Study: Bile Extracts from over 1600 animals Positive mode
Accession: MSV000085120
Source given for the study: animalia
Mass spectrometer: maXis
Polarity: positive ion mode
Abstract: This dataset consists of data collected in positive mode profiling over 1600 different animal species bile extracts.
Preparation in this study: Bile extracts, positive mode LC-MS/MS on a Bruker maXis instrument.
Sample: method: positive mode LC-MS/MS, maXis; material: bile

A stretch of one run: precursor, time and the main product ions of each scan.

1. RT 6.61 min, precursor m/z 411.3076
moz <- c(107.0780, 119.0869, 135.1198, 161.0972, 165.0947, 301.2477, 331.2576, 333.2755, 409.2850, 411.3114)
rel_int <- c(114, 190, 116, 141, 111, 121, 225, 150, 130, 1000)

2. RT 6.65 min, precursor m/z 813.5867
moz <- c(184.0756, 399.3129, 402.2630, 403.2796, 404.2835, 405.2560, 405.2924, 433.2905, 434.2920, 435.2828)
rel_int <- c(41, 13, 20, 432, 108, 28, 29, 1000, 265, 37)

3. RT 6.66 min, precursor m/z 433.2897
moz <- c(147.0382, 161.0573, 204.1056, 237.1454, 331.1216, 331.1857, 332.1295, 332.1933, 333.1969, 433.2887)
rel_int <- c(9, 19, 14, 14, 11, 84, 15, 128, 29, 1000)

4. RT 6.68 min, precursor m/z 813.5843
moz <- c(184.0750, 331.1845, 399.3089, 403.1929, 403.2823, 404.2795, 405.2535, 433.2903, 434.2936, 435.2923)
rel_int <- c(79, 13, 25, 31, 415, 113, 39, 1000, 218, 55)

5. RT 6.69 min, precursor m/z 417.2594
moz <- c(145.1046, 183.1184, 184.0523, 184.0737, 186.0588, 296.2424, 337.2951, 354.2966, 354.3722, 417.2615)
rel_int <- c(99, 124, 80, 110, 67, 67, 72, 83, 78, 1000)

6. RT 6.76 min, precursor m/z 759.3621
moz <- c(148.0092, 184.0431, 184.0751, 299.0533, 331.1881, 351.2560, 385.2514, 403.2749, 433.2898, 434.2995)
rel_int <- c(23, 31, 479, 23, 41, 35, 22, 28, 1000, 177)

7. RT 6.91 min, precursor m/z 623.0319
moz <- c(393.9729, 413.9778, 415.9724, 455.9914, 475.9920, 477.9867, 540.0062, 541.0079, 558.0148, 623.0320)
rel_int <- c(267, 158, 134, 225, 213, 335, 1000, 153, 360, 936)

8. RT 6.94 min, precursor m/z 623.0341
moz <- c(331.9496, 393.9724, 413.9766, 415.9745, 455.9861, 475.9926, 477.9872, 540.0060, 558.0140, 623.0320)
rel_int <- c(126, 226, 141, 110, 184, 245, 469, 916, 323, 1000)

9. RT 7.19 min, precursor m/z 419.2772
moz <- c(106.0693, 146.9810, 184.0734, 321.1384, 355.2257, 356.2068, 387.1953, 387.2479, 388.2555, 419.2719)
rel_int <- c(57, 59, 221, 151, 117, 65, 114, 256, 134, 1000)

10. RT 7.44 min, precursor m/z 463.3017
moz <- c(177.0526, 203.1031, 235.1321, 237.1474, 251.1619, 331.1859, 332.1912, 362.2111, 363.2111, 463.3011)
rel_int <- c(143, 200, 348, 151, 147, 1000, 293, 82, 315, 737)

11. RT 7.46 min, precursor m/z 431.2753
moz <- c(115.0760, 135.0801, 192.1483, 204.1094, 329.1725, 332.1889, 339.2845, 347.2532, 401.2561, 431.2742)
rel_int <- c(18, 16, 13, 16, 15, 13, 16, 21, 27, 1000)

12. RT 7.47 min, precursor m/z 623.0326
moz <- c(331.9487, 393.9655, 413.9754, 415.9716, 455.9897, 475.9933, 477.9894, 540.0041, 558.0175, 623.0341)
rel_int <- c(133, 224, 115, 172, 206, 210, 386, 1000, 333, 939)

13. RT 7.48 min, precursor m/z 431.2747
moz <- c(147.0431, 204.1136, 205.1200, 237.1413, 251.1618, 332.1920, 333.2045, 347.2593, 401.2625, 431.2749)
rel_int <- c(110, 81, 86, 37, 113, 154, 78, 59, 36, 1000)

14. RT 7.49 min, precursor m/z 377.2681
moz <- c(135.0730, 135.1193, 163.1114, 165.0941, 177.1244, 191.1088, 261.1860, 317.2539, 345.2355, 347.2477)
rel_int <- c(148, 308, 238, 229, 162, 1000, 703, 205, 353, 215)

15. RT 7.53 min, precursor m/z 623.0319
moz <- c(393.9697, 413.9745, 415.9713, 455.9760, 475.9908, 477.9864, 540.0066, 540.9966, 558.0222, 623.0294)
rel_int <- c(233, 144, 160, 121, 240, 425, 1000, 130, 301, 874)

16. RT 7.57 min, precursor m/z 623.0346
moz <- c(289.9449, 393.9724, 413.9681, 415.9738, 455.9852, 475.9947, 477.9902, 540.0043, 558.0190, 623.0295)
rel_int <- c(123, 292, 157, 126, 253, 286, 384, 1000, 375, 966)

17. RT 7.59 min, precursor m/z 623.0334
moz <- c(331.9506, 393.9694, 413.9746, 455.9867, 475.9914, 477.9919, 540.0054, 541.0094, 558.0090, 623.0333)
rel_int <- c(154, 218, 182, 165, 224, 394, 1000, 163, 264, 952)

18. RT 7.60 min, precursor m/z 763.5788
moz <- c(146.9831, 184.0743, 580.4214, 580.5044, 581.5092, 582.5111, 704.4655, 704.5098, 705.4913, 763.5734)
rel_int <- c(193, 1000, 84, 958, 374, 86, 159, 330, 96, 157)

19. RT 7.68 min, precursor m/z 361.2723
moz <- c(135.0813, 149.0939, 161.0935, 173.1333, 177.1289, 178.1352, 184.0726, 191.1476, 274.2537, 361.2699)
rel_int <- c(1000, 106, 104, 92, 835, 123, 409, 143, 111, 340)

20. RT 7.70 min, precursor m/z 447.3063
moz <- c(357.2018, 361.2722, 383.2524, 384.2598, 385.2668, 415.2801, 416.2822, 417.2921, 418.2985, 447.3053)
rel_int <- c(12, 18, 57, 14, 19, 285, 74, 52, 14, 1000)

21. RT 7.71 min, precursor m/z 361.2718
moz <- c(135.0818, 136.0869, 149.0955, 177.1281, 178.1317, 184.0743, 191.1456, 196.8497, 305.2115, 361.2745)
rel_int <- c(1000, 110, 162, 728, 120, 482, 105, 62, 102, 219)

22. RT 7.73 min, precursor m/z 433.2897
moz <- c(147.0429, 204.1119, 205.1202, 237.1463, 251.1607, 259.1622, 332.1932, 333.2010, 334.2058, 433.2908)
rel_int <- c(608, 199, 94, 126, 182, 45, 915, 650, 84, 1000)

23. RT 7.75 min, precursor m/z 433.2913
moz <- c(147.0426, 148.0474, 204.1119, 205.1182, 237.1474, 251.1619, 259.1699, 332.1945, 333.1994, 433.2906)
rel_int <- c(507, 107, 163, 162, 112, 311, 74, 846, 599, 1000)

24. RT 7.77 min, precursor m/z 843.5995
moz <- c(184.0733, 185.0782, 196.0766, 332.1892, 333.1966, 421.2422, 433.2873, 434.2937, 447.3145, 448.3119)
rel_int <- c(1000, 67, 44, 51, 79, 49, 304, 110, 61, 51)

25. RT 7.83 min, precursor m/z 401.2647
moz <- c(149.1015, 149.1293, 184.0742, 187.1422, 250.2522, 255.2107, 264.2654, 290.9372, 383.2993, 401.2671)
rel_int <- c(37, 28, 123, 27, 27, 27, 29, 29, 35, 1000)

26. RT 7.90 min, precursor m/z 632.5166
moz <- c(104.1015, 107.0878, 142.9488, 158.9680, 184.0645, 235.9391, 249.1048, 315.2357, 345.1732, 632.5218)
rel_int <- c(17, 17, 17, 24, 20, 16, 17, 24, 23, 1000)

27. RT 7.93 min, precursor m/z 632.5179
moz <- c(144.0727, 184.0743, 204.9292, 212.1137, 226.9556, 255.1921, 345.1806, 546.3096, 577.2863, 632.5195)
rel_int <- c(43, 89, 43, 55, 60, 43, 93, 43, 46, 1000)

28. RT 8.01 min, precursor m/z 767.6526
moz <- c(146.9833, 184.0744, 185.0769, 367.3152, 368.3222, 514.4648, 581.5098, 638.4536, 697.5304, 706.5270)
rel_int <- c(83, 380, 34, 1000, 270, 65, 46, 49, 40, 41)

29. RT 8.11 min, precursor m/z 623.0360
moz <- c(393.9728, 413.9738, 415.9785, 455.9893, 475.9945, 477.9924, 540.0080, 541.0112, 558.0224, 623.0300)
rel_int <- c(186, 178, 147, 231, 254, 396, 1000, 154, 356, 763)

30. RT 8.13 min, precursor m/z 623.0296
moz <- c(393.9672, 413.9767, 415.9725, 455.9905, 475.9966, 477.9874, 540.0054, 541.0067, 558.0196, 623.0319)
rel_int <- c(306, 215, 168, 203, 315, 426, 988, 158, 461, 1000)

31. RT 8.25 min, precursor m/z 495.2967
moz <- c(158.9340, 159.9619, 184.0794, 184.8960, 226.9519, 268.3008, 271.2268, 361.2812, 495.3008)
rel_int <- c(53, 43, 60, 54, 57, 121, 43, 43, 1000)

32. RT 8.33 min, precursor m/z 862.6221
moz <- c(184.0722, 236.2389, 252.2685, 264.2672, 265.2768, 282.2743, 502.4787, 502.5028, 520.5084, 521.5057)
rel_int <- c(427, 126, 146, 1000, 190, 268, 110, 120, 529, 153)

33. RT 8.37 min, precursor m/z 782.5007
moz <- c(135.0000, 146.9801, 148.0035, 184.0730, 185.0759, 486.2628, 526.2548, 527.2539, 528.2695, 782.4941)
rel_int <- c(65, 81, 78, 1000, 129, 137, 459, 84, 55, 326)

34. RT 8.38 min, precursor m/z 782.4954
moz <- c(148.0018, 184.0726, 185.0695, 216.9239, 486.2660, 487.2620, 526.2574, 527.2653, 654.4724, 782.5043)
rel_int <- c(103, 1000, 51, 65, 91, 43, 393, 149, 46, 329)

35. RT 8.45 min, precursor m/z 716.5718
moz <- c(184.0742, 224.2383, 236.2341, 252.2695, 264.2679, 265.2695, 282.2791, 506.4921, 518.4910, 536.5004)
rel_int <- c(395, 65, 334, 163, 1000, 147, 137, 71, 128, 98)

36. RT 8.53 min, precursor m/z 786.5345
moz <- c(148.0055, 184.0736, 226.9567, 486.2606, 487.2698, 488.2541, 504.2704, 526.2570, 527.2682, 783.4993)
rel_int <- c(221, 1000, 32, 304, 87, 43, 50, 58, 48, 59)

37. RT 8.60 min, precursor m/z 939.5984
moz <- c(184.0714, 200.9553, 219.1711, 236.2431, 305.9796, 415.1743, 527.3138, 661.4096, 937.5790, 939.5953)
rel_int <- c(9, 12, 13, 9, 7, 9, 7, 16, 11, 1000)

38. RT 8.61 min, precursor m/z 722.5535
moz <- c(176.0712, 184.0215, 184.0734, 185.0391, 185.0800, 203.0522, 205.0422, 464.2610, 719.5822, 722.5507)
rel_int <- c(11, 11, 256, 12, 14, 13, 11, 11, 11, 1000)

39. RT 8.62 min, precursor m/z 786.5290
moz <- c(148.0055, 184.0746, 185.0809, 226.9565, 486.2700, 487.2658, 488.2711, 526.2623, 527.2736, 722.5580)
rel_int <- c(237, 1000, 56, 62, 408, 123, 80, 112, 70, 154)

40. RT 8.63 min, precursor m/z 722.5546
moz <- c(135.0007, 184.0740, 185.0770, 186.0781, 226.9492, 278.2884, 542.4709, 542.5005, 720.5342, 722.5512)
rel_int <- c(10, 333, 31, 15, 12, 10, 12, 15, 12, 1000)

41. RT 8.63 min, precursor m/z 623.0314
moz <- c(331.9554, 393.9677, 413.9696, 415.9701, 455.9857, 475.9867, 477.9845, 540.0077, 558.0152, 623.0298)
rel_int <- c(129, 202, 211, 215, 255, 245, 370, 1000, 392, 764)

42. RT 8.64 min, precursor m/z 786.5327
moz <- c(148.0051, 184.0728, 486.1930, 486.2624, 487.2771, 488.2460, 526.2589, 527.2682, 722.5592, 783.5084)
rel_int <- c(255, 1000, 63, 334, 86, 50, 79, 49, 98, 61)

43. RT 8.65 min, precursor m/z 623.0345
moz <- c(289.9428, 331.9530, 351.9563, 393.9662, 455.9831, 475.9926, 477.9860, 540.0070, 558.0168, 623.0322)
rel_int <- c(139, 203, 132, 222, 205, 401, 368, 1000, 412, 802)

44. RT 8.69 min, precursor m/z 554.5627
moz <- c(198.9607, 216.9287, 226.9521, 266.2862, 453.2447, 506.4447, 551.6392, 552.5442, 554.5690)
rel_int <- c(45, 95, 57, 55, 42, 51, 77, 64, 1000)

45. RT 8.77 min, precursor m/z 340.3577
moz <- c(95.0892, 99.0976, 102.0962, 135.0058, 170.1479, 184.0752, 235.2507, 236.2389, 299.2911, 340.3548)
rel_int <- c(84, 64, 153, 92, 86, 132, 66, 64, 68, 1000)

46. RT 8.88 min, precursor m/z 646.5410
moz <- c(200.9477, 264.2655, 320.8518, 462.3510, 614.4413, 614.5118, 615.5185, 616.5212, 643.4906, 646.5384)
rel_int <- c(81, 103, 69, 71, 80, 361, 119, 103, 59, 1000)

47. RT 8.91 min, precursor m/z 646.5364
moz <- c(158.9645, 264.2663, 282.2803, 532.4492, 614.4198, 614.4503, 614.5163, 615.5250, 616.4994, 646.5339)
rel_int <- c(84, 87, 87, 85, 80, 101, 268, 188, 93, 1000)

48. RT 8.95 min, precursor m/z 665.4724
moz <- c(158.9635, 200.9557, 204.1120, 226.9481, 311.2869, 357.1740, 532.4509, 532.4893, 663.4570, 665.4772)
rel_int <- c(139, 108, 174, 153, 75, 59, 122, 82, 62, 1000)

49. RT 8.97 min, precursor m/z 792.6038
moz <- c(158.9636, 184.0742, 200.9476, 216.9286, 218.9120, 226.9503, 294.9406, 352.8057, 352.9001, 792.5951)
rel_int <- c(148, 423, 147, 225, 87, 417, 97, 91, 126, 1000)

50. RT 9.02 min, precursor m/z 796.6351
moz <- c(216.9198, 224.2397, 226.9598, 236.2381, 237.2389, 254.2428, 598.5500, 599.5616, 616.5751, 793.5964)
rel_int <- c(97, 174, 136, 1000, 139, 141, 178, 93, 90, 91)

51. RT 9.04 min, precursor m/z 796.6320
moz <- c(216.9252, 224.2387, 226.9535, 236.2354, 237.2395, 586.5609, 598.5544, 599.5583, 616.5574, 793.5991)
rel_int <- c(128, 244, 132, 1000, 229, 78, 155, 80, 81, 89)

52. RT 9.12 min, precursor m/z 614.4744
moz <- c(134.9987, 206.8960, 216.9258, 226.9380, 284.8158, 546.3687, 546.4820, 547.4825, 548.4580, 548.5422)
rel_int <- c(114, 44, 48, 54, 46, 69, 1000, 436, 49, 45)

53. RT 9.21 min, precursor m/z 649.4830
moz <- c(204.1091, 222.1285, 264.2705, 468.3548, 469.3741, 646.4702, 646.5204, 647.4265, 647.5175, 649.4798)
rel_int <- c(161, 59, 83, 255, 52, 52, 55, 67, 145, 1000)

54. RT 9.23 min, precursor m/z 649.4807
moz <- c(204.1115, 264.2617, 377.2659, 468.3620, 469.3356, 469.3615, 646.5178, 647.4385, 647.5210, 649.4821)
rel_int <- c(88, 72, 57, 265, 52, 73, 51, 48, 88, 1000)

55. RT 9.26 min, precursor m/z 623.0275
moz <- c(226.9547, 351.9525, 415.9627, 455.9838, 475.9886, 477.9915, 539.9990, 541.0121, 558.0159, 623.0337)
rel_int <- c(192, 185, 151, 388, 193, 434, 853, 150, 367, 1000)

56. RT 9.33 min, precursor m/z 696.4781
moz <- c(158.9654, 200.9507, 226.9406, 560.3992, 560.5008, 561.4369, 561.4938, 562.5115, 693.5272, 694.5012)
rel_int <- c(92, 85, 95, 78, 1000, 111, 255, 169, 60, 70)

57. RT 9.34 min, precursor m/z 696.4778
moz <- c(226.9572, 391.2821, 413.2233, 560.4202, 560.4982, 561.4067, 561.4962, 562.5146, 693.4624, 694.5525)
rel_int <- c(41, 24, 26, 100, 1000, 31, 367, 42, 32, 31)

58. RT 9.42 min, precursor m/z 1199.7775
moz <- c(294.9388, 341.2036, 564.2326, 675.3758, 676.4000, 788.4817, 1197.7454, 1199.7817)
rel_int <- c(28, 21, 35, 29, 25, 26, 94, 1000)

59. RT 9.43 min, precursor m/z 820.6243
moz <- c(98.0571, 176.0718, 216.9203, 376.1633, 547.4189, 560.4725, 641.5659, 818.5956, 818.6573, 820.6330)
rel_int <- c(54, 57, 112, 56, 53, 103, 71, 71, 101, 1000)

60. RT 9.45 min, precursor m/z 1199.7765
moz <- c(287.1578, 447.8112, 638.3005, 675.3560, 676.3513, 731.4111, 785.3571, 786.3428, 1197.7490, 1199.7678)
rel_int <- c(20, 18, 19, 23, 25, 27, 22, 20, 55, 1000)

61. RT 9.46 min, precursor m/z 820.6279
moz <- c(152.0667, 158.9633, 216.9230, 226.9565, 264.2683, 331.2230, 491.3831, 560.4941, 816.5348, 820.6295)
rel_int <- c(39, 63, 62, 72, 83, 37, 35, 33, 35, 1000)

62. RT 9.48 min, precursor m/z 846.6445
moz <- c(158.9695, 200.9482, 226.9545, 270.9782, 404.9179, 645.9128, 777.5759, 844.5228, 844.6999, 846.6406)
rel_int <- c(91, 61, 178, 88, 46, 45, 83, 60, 45, 1000)

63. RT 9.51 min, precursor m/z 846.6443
moz <- c(158.9579, 226.9511, 243.9469, 299.0578, 332.1844, 777.4824, 777.5400, 777.5829, 782.4985, 846.6425)
rel_int <- c(122, 161, 63, 79, 53, 51, 99, 112, 64, 1000)

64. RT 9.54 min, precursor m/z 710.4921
moz <- c(132.9921, 200.9551, 528.4466, 528.4821, 551.4238, 574.5166, 575.5167, 576.4401, 576.5269, 598.5253)
rel_int <- c(65, 187, 62, 101, 60, 1000, 512, 59, 94, 66)

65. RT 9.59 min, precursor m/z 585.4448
moz <- c(135.0101, 158.9716, 160.9744, 176.0659, 226.9458, 242.9943, 529.3812, 582.5989, 583.0745, 585.4493)
rel_int <- c(36, 53, 32, 139, 38, 32, 63, 42, 36, 1000)

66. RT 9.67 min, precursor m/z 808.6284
moz <- c(135.0008, 158.9640, 226.9518, 250.2559, 264.2725, 265.2676, 804.6135, 805.6488, 806.5984, 808.6267)
rel_int <- c(84, 84, 154, 98, 204, 91, 86, 96, 145, 1000)

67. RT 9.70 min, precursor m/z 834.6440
moz <- c(158.9639, 200.9490, 218.9283, 226.9513, 239.0927, 355.0720, 362.9372, 830.6492, 831.6188, 834.6476)
rel_int <- c(127, 96, 106, 746, 128, 141, 112, 131, 115, 1000)

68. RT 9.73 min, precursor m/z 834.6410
moz <- c(226.9507, 239.0959, 285.0352, 294.9426, 299.0544, 355.0715, 356.0614, 359.0195, 430.9071, 834.6460)
rel_int <- c(429, 98, 80, 75, 58, 152, 63, 63, 91, 1000)

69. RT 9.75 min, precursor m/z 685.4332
moz <- c(184.0721, 216.9266, 218.9228, 226.9533, 618.5385, 620.5653, 682.5228, 683.4313, 683.6384, 685.4327)
rel_int <- c(8, 11, 6, 17, 11, 6, 9, 6, 9, 1000)

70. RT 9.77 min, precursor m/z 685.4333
moz <- c(685.4335)
rel_int <- c(1000)

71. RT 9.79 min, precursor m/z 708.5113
moz <- c(439.2047, 495.2635, 496.2686, 551.3251, 552.3232, 607.3875, 608.3959, 663.4002, 663.4538, 664.4708)
rel_int <- c(237, 1000, 240, 998, 399, 804, 273, 127, 360, 177)

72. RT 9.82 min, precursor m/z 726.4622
moz <- c(685.4311, 686.4364, 687.4374, 688.4354, 726.4633)
rel_int <- c(1000, 446, 100, 14, 16)

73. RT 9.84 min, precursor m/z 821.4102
moz <- c(158.9675, 216.9246, 226.9527, 270.9839, 685.4382, 686.3308, 686.4393, 687.4486, 818.6423, 819.6343)
rel_int <- c(73, 106, 147, 72, 1000, 80, 630, 139, 95, 59)

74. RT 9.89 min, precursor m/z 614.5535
moz <- c(175.0391, 178.8964, 226.9567, 245.0101, 264.2628, 331.2299, 342.7374, 357.0532, 612.4810, 614.5470)
rel_int <- c(44, 39, 53, 34, 45, 52, 39, 38, 40, 1000)

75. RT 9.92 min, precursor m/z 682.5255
moz <- c(216.9180, 226.9506, 495.2586, 551.3287, 552.3482, 607.3562, 607.3945, 608.4035, 614.5494, 615.5504)
rel_int <- c(95, 114, 257, 216, 89, 91, 172, 85, 1000, 378)

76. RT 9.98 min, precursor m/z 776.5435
moz <- c(226.9458, 463.3039, 517.4639, 640.5617, 641.4321, 641.4792, 641.5604, 642.5630, 643.5717, 773.6876)
rel_int <- c(74, 31, 22, 1000, 20, 48, 281, 107, 29, 23)

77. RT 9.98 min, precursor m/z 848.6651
moz <- c(158.9633, 216.9168, 226.9053, 226.9510, 614.5320, 640.5119, 640.5620, 641.5664, 846.6586, 848.6710)
rel_int <- c(516, 121, 82, 399, 68, 87, 89, 111, 86, 1000)

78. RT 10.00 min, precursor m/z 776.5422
moz <- c(200.9464, 226.9538, 298.9251, 552.3490, 640.4337, 640.5617, 641.4787, 641.5707, 642.5786, 774.6439)
rel_int <- c(56, 94, 37, 33, 61, 1000, 50, 574, 116, 34)

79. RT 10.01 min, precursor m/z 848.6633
moz <- c(158.9636, 216.9206, 226.9508, 640.5662, 641.5779, 642.5216, 642.5746, 845.6738, 846.6574, 848.6631)
rel_int <- c(173, 52, 157, 74, 71, 55, 60, 54, 59, 1000)

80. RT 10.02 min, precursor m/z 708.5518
moz <- c(226.9514, 495.2514, 495.2824, 551.3215, 551.3833, 607.3794, 637.5301, 640.5617, 641.5641, 642.5706)
rel_int <- c(42, 36, 35, 54, 36, 43, 50, 1000, 448, 200)

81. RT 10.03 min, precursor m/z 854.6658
moz <- c(158.9621, 216.8950, 226.9514, 243.9484, 312.0354, 411.1889, 640.5568, 850.6815, 851.6795, 854.6632)
rel_int <- c(49, 51, 305, 85, 62, 56, 68, 91, 75, 1000)

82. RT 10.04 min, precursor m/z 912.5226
moz <- c(158.9647, 200.9572, 226.9525, 294.9446, 640.5336, 640.5587, 641.5679, 848.6504, 854.6747, 855.6686)
rel_int <- c(247, 51, 1000, 71, 137, 186, 139, 292, 123, 61)

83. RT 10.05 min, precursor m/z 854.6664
moz <- c(226.9509, 270.9651, 310.9370, 311.9163, 315.0018, 716.6425, 794.6650, 850.6671, 851.6718, 854.6719)
rel_int <- c(279, 45, 43, 50, 49, 61, 47, 66, 90, 1000)

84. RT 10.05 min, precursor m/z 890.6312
moz <- c(158.9651, 216.8974, 216.9261, 226.9549, 554.4692, 820.5980, 821.6352, 822.6424, 823.6461, 824.6541)
rel_int <- c(141, 75, 128, 327, 78, 75, 92, 1000, 438, 171)

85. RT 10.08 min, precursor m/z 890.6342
moz <- c(135.0026, 158.9606, 226.9529, 257.0075, 822.5170, 822.6456, 823.6541, 824.6462, 825.5062, 825.5696)
rel_int <- c(112, 81, 291, 64, 130, 1000, 531, 251, 86, 82)

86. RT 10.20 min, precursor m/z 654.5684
moz <- c(158.9659, 176.0294, 226.9467, 244.9860, 323.1220, 340.3626, 360.0415, 589.5024, 590.5363, 593.4733)
rel_int <- c(944, 484, 1000, 371, 343, 319, 329, 456, 653, 380)

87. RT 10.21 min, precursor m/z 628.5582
moz <- c(135.0049, 158.9570, 218.9272, 226.9433, 227.9606, 250.2587, 278.2819, 322.9538, 626.4946, 628.5565)
rel_int <- c(77, 59, 119, 67, 60, 91, 95, 70, 61, 1000)

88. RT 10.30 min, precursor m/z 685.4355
moz <- c(158.9642, 216.9163, 226.9232, 239.0952, 342.8669, 359.0179, 614.5540, 617.4868, 683.5878, 685.4380)
rel_int <- c(64, 141, 61, 80, 78, 151, 74, 133, 81, 1000)

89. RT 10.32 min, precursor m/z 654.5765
moz <- c(135.0007, 158.9584, 176.0706, 226.9540, 244.9387, 270.9728, 588.5378, 590.5477, 652.5602, 654.5793)
rel_int <- c(115, 160, 85, 238, 57, 62, 75, 56, 74, 1000)

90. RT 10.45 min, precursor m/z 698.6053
moz <- c(120.0144, 158.9660, 162.0497, 226.9527, 270.9655, 362.9171, 415.2850, 628.5579, 631.4852, 698.6135)
rel_int <- c(81, 267, 68, 1000, 72, 69, 72, 81, 96, 106)

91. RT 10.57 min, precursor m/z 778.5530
moz <- c(123.0327, 200.9578, 642.2844, 642.4012, 642.5792, 643.4055, 643.4661, 643.5801, 644.5873, 645.5894)
rel_int <- c(22, 39, 26, 38, 1000, 31, 61, 439, 154, 40)

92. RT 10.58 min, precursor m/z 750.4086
moz <- c(226.9530, 616.5686, 617.5025, 617.5678, 693.3462, 709.3800, 710.3864, 711.2700, 711.3771, 712.3782)
rel_int <- c(94, 271, 49, 134, 48, 1000, 480, 88, 569, 131)

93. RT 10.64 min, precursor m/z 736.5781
moz <- c(158.9629, 226.9516, 668.3916, 668.5948, 669.3786, 669.5927, 670.4241, 670.6016, 733.5615, 734.5996)
rel_int <- c(55, 120, 28, 1000, 29, 473, 25, 120, 32, 26)

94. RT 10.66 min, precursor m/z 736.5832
moz <- c(158.9672, 200.9443, 226.9463, 668.4448, 668.5947, 669.5881, 670.5151, 670.5586, 670.6072, 671.6102)
rel_int <- c(76, 29, 145, 54, 1000, 405, 42, 52, 88, 33)

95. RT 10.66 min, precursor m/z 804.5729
moz <- c(158.9577, 200.9498, 226.9505, 270.9665, 668.4187, 668.5334, 668.5907, 669.5989, 670.5789, 801.6796)
rel_int <- c(42, 53, 145, 65, 57, 326, 1000, 538, 56, 44)

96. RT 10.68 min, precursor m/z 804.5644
moz <- c(105.0734, 158.9529, 226.9567, 243.9370, 270.9655, 362.9330, 563.3516, 668.5984, 669.5995, 670.6034)
rel_int <- c(40, 51, 313, 43, 43, 41, 41, 1000, 445, 138)

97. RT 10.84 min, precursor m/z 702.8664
moz <- c(117.0962, 158.9323, 158.9678, 226.9527, 227.9574, 294.9393, 362.9028, 362.9312, 699.6307, 700.6229)
rel_int <- c(61, 49, 321, 1000, 31, 112, 33, 75, 41, 36)

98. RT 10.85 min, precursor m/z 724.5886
moz <- c(129.9826, 158.9724, 216.9223, 226.9488, 227.9585, 656.5986, 657.5994, 658.5937, 685.4196, 686.4326)
rel_int <- c(81, 102, 83, 267, 103, 1000, 313, 81, 239, 176)

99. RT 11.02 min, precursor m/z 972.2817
moz <- c(158.9663, 226.9527, 294.9239, 326.8716, 362.9291, 430.9109, 834.6576, 834.6936, 837.6772, 838.6699)
rel_int <- c(125, 1000, 74, 80, 175, 114, 115, 122, 108, 69)

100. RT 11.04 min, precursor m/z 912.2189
moz <- c(167.0581, 225.0416, 226.9528, 239.0961, 299.0555, 355.0693, 357.0663, 359.0272, 429.0850, 912.2091)
rel_int <- c(240, 193, 237, 469, 188, 278, 350, 205, 195, 1000)

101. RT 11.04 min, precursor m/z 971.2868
moz <- c(158.9635, 226.9508, 270.9800, 294.9333, 362.9135, 430.9132, 498.8812, 834.6739, 835.6726, 838.6931)
rel_int <- c(238, 1000, 53, 82, 126, 94, 87, 152, 105, 79)

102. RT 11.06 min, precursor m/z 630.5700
moz <- c(158.9668, 208.1045, 222.9795, 226.9557, 250.2342, 294.8911, 347.2543, 559.2606, 562.9441, 630.5764)
rel_int <- c(121, 30, 44, 182, 44, 31, 34, 32, 35, 1000)

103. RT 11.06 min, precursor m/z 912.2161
moz <- c(167.0542, 225.0417, 239.0944, 240.0949, 241.0888, 299.0588, 355.0684, 357.0682, 431.0822, 912.2098)
rel_int <- c(229, 234, 391, 185, 182, 320, 254, 335, 247, 1000)

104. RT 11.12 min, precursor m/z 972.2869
moz <- c(158.9666, 226.9519, 243.9386, 294.9105, 362.9224, 430.9099, 834.6949, 835.6365, 835.6949, 837.6882)
rel_int <- c(274, 1000, 59, 69, 140, 274, 73, 59, 160, 68)

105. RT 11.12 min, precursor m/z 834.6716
moz <- c(158.9654, 226.9498, 227.9210, 294.9104, 294.9475, 362.9298, 430.9157, 630.5890, 631.5864, 832.7183)
rel_int <- c(452, 1000, 65, 110, 151, 94, 100, 189, 121, 82)

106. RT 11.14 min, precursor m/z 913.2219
moz <- c(226.9523, 239.0963, 241.0958, 355.0702, 356.0669, 357.0678, 358.0634, 361.0245, 911.2189, 913.2209)
rel_int <- c(212, 153, 101, 118, 179, 97, 97, 177, 947, 1000)

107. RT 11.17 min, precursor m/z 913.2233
moz <- c(226.9485, 239.0966, 355.0733, 356.0682, 357.0742, 359.0291, 360.0272, 361.0194, 911.2211, 913.2278)
rel_int <- c(170, 189, 149, 142, 122, 146, 120, 135, 914, 1000)

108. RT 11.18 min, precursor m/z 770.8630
moz <- c(158.9648, 226.9523, 294.9256, 362.9236, 430.9174, 631.5920, 633.5578, 700.5850, 700.6395, 701.6125)
rel_int <- c(200, 1000, 81, 165, 71, 78, 58, 79, 87, 55)

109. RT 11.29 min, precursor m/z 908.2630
moz <- c(225.0422, 226.9522, 239.0945, 294.9365, 299.0617, 355.0703, 359.0263, 362.9153, 429.0867, 430.9167)
rel_int <- c(165, 1000, 437, 162, 257, 372, 265, 158, 280, 194)

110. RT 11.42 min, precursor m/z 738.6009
moz <- c(158.9656, 176.0743, 226.9572, 670.4630, 670.6133, 671.5129, 671.6155, 672.6370, 673.5311, 674.6207)
rel_int <- c(48, 28, 181, 81, 1000, 39, 348, 78, 34, 30)

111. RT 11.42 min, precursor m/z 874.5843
moz <- c(158.9657, 200.9570, 226.9502, 227.9571, 245.1260, 362.9187, 670.6070, 671.6307, 871.7493, 872.7255)
rel_int <- c(657, 66, 1000, 90, 51, 51, 136, 197, 80, 55)

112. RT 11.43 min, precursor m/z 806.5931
moz <- c(226.9492, 270.9740, 670.4543, 670.4887, 670.5278, 670.6128, 671.6157, 672.5369, 672.6225, 674.6320)
rel_int <- c(138, 66, 53, 169, 129, 1000, 481, 58, 107, 72)

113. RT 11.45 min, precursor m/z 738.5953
moz <- c(226.9057, 226.9527, 670.4169, 670.6089, 671.4688, 671.6122, 672.5481, 672.6208, 673.5226, 674.6323)
rel_int <- c(18, 91, 26, 1000, 24, 360, 28, 142, 18, 26)

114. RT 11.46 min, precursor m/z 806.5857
moz <- c(158.9671, 226.9502, 668.6373, 670.4567, 670.5255, 670.6082, 671.6117, 672.6123, 673.6284, 674.6154)
rel_int <- c(45, 80, 34, 44, 170, 1000, 547, 113, 60, 43)

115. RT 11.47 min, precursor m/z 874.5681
moz <- c(135.0032, 158.9608, 181.0865, 226.8942, 226.9490, 227.9555, 430.9002, 670.6081, 671.5931, 672.6263)
rel_int <- c(60, 845, 59, 72, 1000, 81, 71, 277, 161, 66)

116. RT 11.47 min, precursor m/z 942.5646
moz <- c(158.9651, 226.9490, 227.9512, 294.9405, 430.9063, 667.5698, 670.5322, 670.5958, 671.6053, 874.7206)
rel_int <- c(248, 1000, 57, 133, 45, 29, 61, 136, 107, 30)

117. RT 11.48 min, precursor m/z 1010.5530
moz <- c(135.0043, 158.9392, 158.9633, 226.9514, 227.9590, 294.9254, 362.9165, 430.9290, 670.6074, 671.6051)
rel_int <- c(51, 62, 334, 1000, 52, 125, 89, 64, 61, 70)

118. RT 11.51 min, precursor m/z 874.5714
moz <- c(158.9648, 188.0381, 226.9482, 227.9513, 243.9498, 660.5705, 670.5998, 671.6118, 674.6357, 870.6893)
rel_int <- c(1000, 54, 905, 78, 76, 59, 305, 226, 59, 100)
